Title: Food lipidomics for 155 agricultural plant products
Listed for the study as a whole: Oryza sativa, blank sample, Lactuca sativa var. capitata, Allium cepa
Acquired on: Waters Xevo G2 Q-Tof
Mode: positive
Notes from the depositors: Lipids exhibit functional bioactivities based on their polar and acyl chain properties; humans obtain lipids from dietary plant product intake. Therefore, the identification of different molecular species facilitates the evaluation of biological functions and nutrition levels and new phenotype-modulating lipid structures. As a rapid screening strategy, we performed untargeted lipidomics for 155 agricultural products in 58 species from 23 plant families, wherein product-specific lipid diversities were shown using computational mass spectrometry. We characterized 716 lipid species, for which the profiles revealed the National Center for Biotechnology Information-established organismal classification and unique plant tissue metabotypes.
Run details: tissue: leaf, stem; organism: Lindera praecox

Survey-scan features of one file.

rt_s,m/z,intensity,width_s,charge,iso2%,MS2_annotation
431,890.7169,3.3e5,5,1,21,
431,932.7552,2.2e4,6,1,-,
431,931.7431,2.0e4,5,-,-,
431,1006.8041,3.9e3,6,1,-,
431,904.7378,3.2e3,6,1,23,
431,960.7614,3.0e3,6,1,30,
431,1021.8259,2.2e3,6,1,-,
431,946.7580,1.9e3,4,1,-,
433,599.5386,3.2e3,5,1,17,
434,852.7048,3.2e3,6,1,17,
435,698.6627,5.0e3,5,1,14,
436,298.2743,2.2e3,3,1,-,
437,878.7154,3.3e3,4,1,-,
437,840.7023,3.1e3,6,-,-,
437,594.4776,2.7e3,15,-,-,
437,651.3995,2.2e3,4,1,-,
438,841.7112,2.0e3,2,-,-,
440,643.5631,6.9e3,5,1,12,
441,866.7171,1.3e4,5,1,18,TG 52:7; C55H92O6 [M+NH4]+
442,465.5039,2.0e3,8,1,-,
444,613.5537,9.9e4,8,1,10,C41H73O3+
446,630.5815,2.5e4,7,1,9,C41H76NO3+
448,892.7381,3.4e5,7,1,21,TG 54:8; C57H94O6 [M+NH4]+
448,784.7322,4.9e4,9,1,18,
448,933.7656,1.9e4,7,-,-,C59H101N2O6+
448,934.7766,1.9e4,7,1,15,
448,897.6997,4.6e3,7,1,-,
448,920.7702,4.3e3,9,1,-,
448,875.6077,4.1e3,10,1,-,
448,749.6957,2.0e3,11,-,-,
448,963.7865,1.9e3,9,-,-,
450,854.7208,4.1e3,7,-,-,
451,643.5658,7.8e3,9,1,-,
453,1008.8403,7.9e3,16,-,-,
453,704.6358,2.3e3,4,-,-,
454,918.7567,1.3e4,4,1,-,C59H100NO6+
454,842.7230,3.3e3,5,1,-,
455,537.4425,5.8e4,15,-,-,
455,880.7370,8.4e3,6,1,14,
455,1009.8409,6.4e3,14,1,-,
